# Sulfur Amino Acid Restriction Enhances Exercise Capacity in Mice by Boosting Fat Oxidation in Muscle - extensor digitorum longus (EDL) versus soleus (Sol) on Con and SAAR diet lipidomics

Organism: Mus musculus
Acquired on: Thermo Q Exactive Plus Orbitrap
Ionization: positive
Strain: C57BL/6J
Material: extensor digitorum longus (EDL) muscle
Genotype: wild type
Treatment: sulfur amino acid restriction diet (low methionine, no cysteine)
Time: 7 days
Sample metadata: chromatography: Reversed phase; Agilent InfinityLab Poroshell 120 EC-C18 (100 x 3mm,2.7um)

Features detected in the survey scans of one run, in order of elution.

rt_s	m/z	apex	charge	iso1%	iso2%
777	397.331	2.3e5	-	-	-
777	880.508	1.9e5	-	-	-
777	603.534	1.9e5	-	-	-
779	858.525	1.1e6	1	54	17
779	816.553	8.9e5	1	54	14
779	369.336	8.2e5	1	19	-
779	407.352	3.2e5	-	-	-
779	493.389	1.9e5	-	-	-
780	725.556	1.7e6	1	40	10
780	429.372	1.5e6	1	29	-
780	418.331	5.1e5	1	29	-
780	812.541	3.4e5	1	54	-
780	489.393	2.8e5	1	31	-
780	931.609	2.6e5	-	-	-
780	517.389	2.1e5	-	-	-
780	740.520	2.1e5	1	56	-
781	676.303	3.0e5	1	40	-
781	367.356	3.0e5	-	-	-
781	792.574	2.2e5	1	65	-
783	862.606	4.8e5	-	-	-
783	644.467	3.8e5	1	48	-
783	808.583	2.7e5	1	52	-
784	610.577	2.4e5	-	-	-
785	808.564	6.5e5	-	-	-
785	710.713	4.1e5	1	52	-
785	805.279	3.3e5	1	48	-
785	689.644	2.2e5	-	-	-
787	752.760	1.8e6	1	53	14
787	738.744	1.5e6	1	57	14
787	764.760	1.5e6	1	54	-
787	723.707	5.5e5	1	47	-
787	782.771	5.0e5	1	52	-
787	842.508	4.6e5	1	61	-
787	837.573	4.4e5	1	46	15
787	688.491	3.3e5	1	46	-
787	863.609	2.5e5	-	-	-
787	921.668	2.2e5	1	61	-
787	758.473	2.0e5	-	-	-
788	810.505	7.5e5	1	49	12
788	783.564	6.9e5	-	-	-
788	766.777	5.6e5	1	70	-
788	647.643	5.4e5	-	-	-
788	803.816	2.2e5	-	-	-
788	507.513	1.9e5	-	-	-
790	808.486	2.7e5	1	59	-
790	524.540	2.3e5	1	55	-
790	851.589	2.2e5	1	48	-
792	767.676	9.1e5	1	49	14
792	781.692	8.2e5	1	50	-
792	384.325	7.9e5	1	34	-
792	744.697	6.8e5	1	54	17
792	723.579	6.7e5	1	56	-
792	411.383	4.4e5	-	-	-
792	716.665	4.4e5	1	46	-
792	383.351	3.6e5	1	25	-
792	686.198	2.3e5	1	55	-
792	839.562	2.2e5	-	-	-
792	638.608	2.0e5	1	56	-
792	507.404	1.9e5	-	-	-
794	867.585	6.1e5	1	54	16
794	830.733	5.4e5	1	65	16
794	844.748	4.1e5	1	53	-
794	744.494	3.2e5	1	47	-
794	448.350	2.5e5	-	-	-
794	707.138	2.5e5	1	46	-
794	491.482	2.2e5	-	-	-
795	553.389	1.1e6	1	36	-
795	618.512	6.3e5	1	43	-
795	604.497	5.2e5	1	40	-
795	386.341	3.4e5	1	36	-
795	576.465	3.3e5	-	-	-
795	850.557	2.6e5	1	84	-
795	795.707	2.4e5	1	54	-
795	589.461	2.0e5	-	-	-
797	630.512	8.8e5	1	39	-
797	508.508	2.7e5	-	-	-
797	705.933	1.9e5	-	-	-
797	951.684	1.9e5	-	-	-
798	784.488	1.0e6	1	42	-
798	766.535	4.9e5	1	56	-
798	632.528	2.6e5	-	-	-
798	589.555	1.9e5	-	-	-
799	679.448	1.4e6	1	42	10
799	814.535	1.1e6	1	49	-
799	462.146	4.0e5	-	-	-
799	790.536	3.4e5	-	-	-
799	609.591	3.3e5	1	49	-
799	900.551	3.2e5	1	62	-
799	876.549	3.2e5	1	46	-
799	752.537	1.9e5	-	-	-
801	445.119	2.8e5	-	-	-
801	381.336	2.7e5	-	-	-
802	738.506	9.3e5	1	52	14
804	714.506	7.5e5	1	42	-
804	868.525	3.3e5	1	49	-
804	829.802	2.4e5	1	50	-
804	533.384	2.0e5	-	-	-
805	831.330	2.4e5	1	55	-
806	705.590	1.8e6	1	50	-
806	888.622	2.3e5	-	-	-
806	793.052	1.9e5	-	-	-
808	491.409	8.2e5	1	45	-
808	608.597	5.9e5	1	40	-
808	519.513	5.3e5	1	48	-
808	524.373	4.4e5	1	43	-
809	647.422	1.8e6	1	44	10
809	447.346	8.5e5	-	-	-
809	412.318	5.9e5	1	31	-
809	731.928	5.1e5	-	-	-
809	416.388	4.7e5	1	34	-
809	733.195	4.3e5	1	46	-
809	664.490	3.6e5	-	-	-
809	849.668	3.2e5	1	72	-
809	591.571	2.3e5	1	45	-
810	521.529	1.7e6	1	38	7
810	733.186	5.5e5	1	36	-
810	790.606	4.7e5	1	47	-
810	790.557	4.4e5	1	52	-
810	435.394	3.8e5	1	31	-
810	463.425	3.8e5	1	31	-
810	564.429	3.2e5	1	45	-
810	739.573	2.7e5	-	-	-
810	368.352	2.7e5	-	-	-
810	734.187	2.5e5	-	-	-
812	489.441	1.1e6	1	36	-
812	731.919	5.4e5	1	45	-
812	743.541	3.9e5	2	86	-
812	733.177	3.0e5	-	-	-
812	755.037	2.2e5	-	-	-
813	840.549	5.6e5	1	55	-
813	649.402	4.7e5	1	36	-
813	858.503	2.0e5	-	-	-
815	750.505	8.0e5	1	55	14
815	770.510	6.8e5	1	43	-
815	816.551	3.5e5	-	-	-
815	902.566	3.5e5	1	56	-
816	445.367	4.7e5	1	32	-
816	642.317	3.5e5	-	-	-
816	720.498	3.0e5	1	43	-
816	423.361	2.5e5	-	-	-
816	663.454	2.5e5	-	-	-
816	425.377	2.4e5	-	-	-
817	654.258	1.1e6	-	-	-
817	822.600	9.0e5	1	51	10
817	649.303	7.7e5	1	24	-
817	699.639	7.4e5	1	40	-
817	360.323	3.2e5	-	-	-
817	423.419	3.1e5	1	37	-
817	647.503	3.0e5	-	-	-
817	491.392	2.0e5	-	-	-
817	981.859	1.9e5	1	84	-
819	740.522	1.5e6	1	46	22
819	856.585	1.5e6	1	55	20
819	385.346	7.6e5	1	31	-
819	765.526	7.5e5	-	-	-
819	691.511	2.7e5	-	-	-
819	437.435	2.0e5	-	-	-
820	844.526	6.9e5	1	44	-
822	817.557	5.6e5	2	86	-
822	694.458	5.3e5	1	42	-
823	690.506	6.2e5	-	-	-
823	690.541	4.4e5	1	40	-
824	805.833	1.6e6	1	76	29
826	893.672	2.6e5	-	-	-
826	804.382	2.2e5	-	-	-
827	923.686	6.3e5	1	71	-
829	805.845	1.8e6	1	42	26
829	807.313	1.3e6	-	-	-
829	786.579	7.0e5	-	-	-
829	776.524	4.7e5	1	64	-
829	879.659	4.6e5	1	70	-
829	757.908	4.3e5	1	58	-
829	781.875	3.3e5	-	-	-
830	759.236	4.7e5	-	-	-
830	806.308	3.3e5	-	-	-
830	899.683	2.4e5	-	-	-
830	764.557	2.1e5	-	-	-
831	783.269	4.5e5	1	49	-
831	965.910	3.9e5	-	-	-
833	781.863	3.5e5	-	-	-
833	794.061	2.9e5	-	-	-
833	855.658	1.9e5	-	-	-
834	820.524	1.9e5	-	-	-
835	963.905	1.7e6	1	62	-
835	864.621	4.4e5	1	61	-
835	814.571	3.1e5	-	-	-
835	840.619	2.3e5	-	-	-
835	906.599	2.2e5	-	-	-
838	854.566	1.7e6	1	49	-
838	814.536	1.0e6	1	61	-
838	793.559	5.5e5	-	-	-
838	369.351	4.6e5	1	41	-
838	383.330	3.5e5	-	-	-
838	833.348	2.0e5	1	46	-
840	447.346	4.6e5	1	35	-
840	809.314	4.4e5	1	57	-
840	744.553	3.0e5	1	56	-
840	665.595	2.5e5	-	-	-
841	716.558	4.8e5	1	56	-
841	693.686	4.7e5	1	55	-
